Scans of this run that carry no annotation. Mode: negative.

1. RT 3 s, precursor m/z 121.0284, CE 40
strong (>30%): 121.0298
medium (5-30%): 81.2845 58.1725 111.1952

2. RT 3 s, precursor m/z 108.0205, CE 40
strong (>30%): 108.0214
medium (5-30%): 95.9646 61.7197

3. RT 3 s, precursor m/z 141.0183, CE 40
strong (>30%): 63.6027 88.1294 62.3789 55.1549

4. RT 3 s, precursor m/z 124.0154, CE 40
strong (>30%): 62.3480 66.6334 115.4995 52.8076

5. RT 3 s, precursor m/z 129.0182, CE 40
strong (>30%): 59.9007 77.6591 68.9437

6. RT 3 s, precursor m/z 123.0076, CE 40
strong (>30%): 62.3576 54.6232 84.5947 51.0187 63.0704

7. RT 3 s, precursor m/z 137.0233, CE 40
strong (>30%): 110.9365 123.8620 118.8350 50.4243

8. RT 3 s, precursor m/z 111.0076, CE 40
strong (>30%): 58.9915 107.4821 108.8980 91.1439 50.2698 77.2812

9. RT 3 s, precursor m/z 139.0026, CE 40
strong (>30%): 69.3329 62.4071

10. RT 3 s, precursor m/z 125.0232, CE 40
strong (>30%): 62.3429 53.4812 76.9054 73.2072 89.1058 81.6935

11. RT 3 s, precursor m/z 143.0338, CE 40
strong (>30%): 50.1170 64.3763 56.7013 65.4953

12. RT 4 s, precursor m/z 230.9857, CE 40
strong (>30%): 230.9860
medium (5-30%): 99.0983 96.9945 209.2082

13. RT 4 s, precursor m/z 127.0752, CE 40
strong (>30%): 62.3585 56.7921 68.8952 60.2042

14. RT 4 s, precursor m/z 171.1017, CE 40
strong (>30%): 171.1018
medium (5-30%): 111.0086 99.0079 109.0657 74.9529

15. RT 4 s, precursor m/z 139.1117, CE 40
strong (>30%): 62.3605 71.3565 81.0924 112.3054

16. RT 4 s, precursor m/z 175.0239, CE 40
strong (>30%): 87.0084 59.0129 175.0260 115.0037 127.0038

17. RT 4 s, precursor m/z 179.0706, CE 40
strong (>30%): 179.0724
medium (5-30%): 161.0452 151.0767 164.0119 87.0083 59.0129 151.0409 164.0481 123.0455 97.0574

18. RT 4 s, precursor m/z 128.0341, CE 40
strong (>30%): 62.3765 52.7860 59.3268 52.3163

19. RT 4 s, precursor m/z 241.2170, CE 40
strong (>30%): 221.5082 241.2200
medium (5-30%): 233.3416 108.0920 50.5536 58.7255 89.5026

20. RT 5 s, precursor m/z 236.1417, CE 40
strong (>30%): 217.7799 217.8060 236.1447 112.0061
medium (5-30%): 52.0683 70.8949 72.9128

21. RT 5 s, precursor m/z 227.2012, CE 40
strong (>30%): 218.0191
medium (5-30%): 62.3724 93.3734 103.9478

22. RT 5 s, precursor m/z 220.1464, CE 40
strong (>30%): 220.1466
medium (5-30%): 205.1234
weak (<5%): 148.0526 123.8811 53.9248

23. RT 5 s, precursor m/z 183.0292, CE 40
strong (>30%): 183.0299 168.0077 145.8212

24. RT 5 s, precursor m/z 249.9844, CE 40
strong (>30%): 219.4353 219.4093 158.6774
medium (5-30%): 54.2875 232.5278 63.0551 125.8021 61.6910 200.1691 186.9393 87.6072

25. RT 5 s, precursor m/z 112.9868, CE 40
strong (>30%): 62.3640 67.6828 97.3610 70.4523

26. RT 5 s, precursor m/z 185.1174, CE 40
strong (>30%): 185.1180
medium (5-30%): 123.0813 124.9881 176.8695

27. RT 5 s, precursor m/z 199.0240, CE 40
strong (>30%): 199.0277 74.9508

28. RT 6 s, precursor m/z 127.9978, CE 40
strong (>30%): 62.3463 79.9829

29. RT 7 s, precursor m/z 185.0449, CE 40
strong (>30%): 62.3616 71.1098 63.5630 123.0808 59.5114 179.2756

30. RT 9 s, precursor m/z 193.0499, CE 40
strong (>30%): 193.0520 178.0273 61.0428

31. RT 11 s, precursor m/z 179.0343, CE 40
strong (>30%): 179.0358 161.0451 87.0083 93.0340 164.0125 135.0458 101.1240 127.8397

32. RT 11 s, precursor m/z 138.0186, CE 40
strong (>30%): 62.4090 56.3703 50.1234

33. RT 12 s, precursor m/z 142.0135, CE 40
strong (>30%): 71.5611 62.3515 138.6545 114.3356 66.2831 78.1800

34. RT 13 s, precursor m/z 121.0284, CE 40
strong (>30%): 121.0284
medium (5-30%): 62.3454 52.6852 61.7074 55.1923 57.3342 57.9958 119.3303

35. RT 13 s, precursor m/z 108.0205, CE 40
strong (>30%): 108.0216 62.3511
medium (5-30%): 104.4201 94.2525 66.0388 55.0491

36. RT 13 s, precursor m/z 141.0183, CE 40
strong (>30%): 135.9402 76.3663 116.7557 52.4278 53.8270 108.9946 59.2892

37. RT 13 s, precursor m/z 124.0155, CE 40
strong (>30%): 116.0368 85.0486 117.3830 56.9800 75.3821 63.7054 60.5268 62.3505 64.2070 119.2225

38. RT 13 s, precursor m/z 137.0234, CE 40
strong (>30%): 62.3446 77.6768 71.1562 81.5540 68.8817

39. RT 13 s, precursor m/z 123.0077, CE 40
strong (>30%): 62.3426 81.6680 57.0110 117.7623 54.6941

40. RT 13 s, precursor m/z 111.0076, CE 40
strong (>30%): 70.3496 100.2190 94.3943 105.1287 82.4124 54.4992 54.5809

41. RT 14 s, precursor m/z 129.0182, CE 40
strong (>30%): 86.2558 105.5783 89.0084 62.3440

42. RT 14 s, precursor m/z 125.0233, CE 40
strong (>30%): 54.6147 58.2417 60.1346

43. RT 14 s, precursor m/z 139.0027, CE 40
strong (>30%): 106.9292 55.9189 66.3011 53.2739 58.0633

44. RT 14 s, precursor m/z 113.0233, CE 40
strong (>30%): 62.3536 102.9942 61.1829 68.1332 51.2232 60.7191

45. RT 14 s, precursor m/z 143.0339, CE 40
strong (>30%): 56.0724 62.3563 86.1343 135.6897 62.3530 119.7508

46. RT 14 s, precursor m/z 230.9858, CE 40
strong (>30%): 230.9856
medium (5-30%): 221.4854 58.8844 83.6705 76.1378 159.6787

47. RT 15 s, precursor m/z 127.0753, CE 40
strong (>30%): 62.3617 61.0709 117.4815 58.2138 70.0916

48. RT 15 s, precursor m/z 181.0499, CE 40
strong (>30%): 166.0260 181.0520 151.0038 139.0768
medium (5-30%): 122.0939 150.9743

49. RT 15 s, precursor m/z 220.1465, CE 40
strong (>30%): 220.1468
medium (5-30%): 205.1225
weak (<5%): 148.0537 67.9839 50.9290 61.9752 72.0145 118.9445

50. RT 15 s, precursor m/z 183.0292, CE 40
strong (>30%): 183.0313 168.0069

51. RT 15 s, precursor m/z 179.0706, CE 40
strong (>30%): 179.0708 151.0768 161.0457
medium (5-30%): 151.0400

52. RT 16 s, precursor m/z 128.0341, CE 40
strong (>30%): 111.1128 91.5828 92.1442

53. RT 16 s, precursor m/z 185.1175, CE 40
strong (>30%): 185.1167
medium (5-30%): 113.0241 73.0237 117.0712

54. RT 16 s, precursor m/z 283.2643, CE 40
strong (>30%): 283.2639 217.7773
medium (5-30%): 98.8771 232.2085

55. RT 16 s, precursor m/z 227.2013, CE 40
strong (>30%): 217.5161 227.2047 217.4899
medium (5-30%): 62.3770 151.0784 218.9088 62.3738

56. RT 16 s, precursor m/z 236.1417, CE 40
strong (>30%): 236.1410
medium (5-30%): 199.1246 70.9514 181.7862 86.1044

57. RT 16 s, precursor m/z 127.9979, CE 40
strong (>30%): 62.3760 85.6201 118.7845

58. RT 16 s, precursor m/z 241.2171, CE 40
strong (>30%): 241.2202 221.1134
medium (5-30%): 76.4441 189.5609

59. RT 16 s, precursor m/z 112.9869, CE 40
strong (>30%): 67.0678 92.1825 87.2657 58.0224 54.8578

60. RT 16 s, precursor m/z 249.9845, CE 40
strong (>30%): 221.4900 62.4110 87.2988
medium (5-30%): 205.8985 203.9749 65.2257 110.4114 113.2988 53.7110 52.6626

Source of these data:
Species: Triticum aestivum
Mass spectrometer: Thermo Q Exactive HF-X Orbitrap
Preparation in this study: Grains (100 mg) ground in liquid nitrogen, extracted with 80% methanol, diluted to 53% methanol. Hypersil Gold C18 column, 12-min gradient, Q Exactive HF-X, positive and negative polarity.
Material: grain
Strain: Zhengmai 7698
Method: negative polarity, C18
Extract: 80% methanol
Run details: cultivar: ZM7698
Project: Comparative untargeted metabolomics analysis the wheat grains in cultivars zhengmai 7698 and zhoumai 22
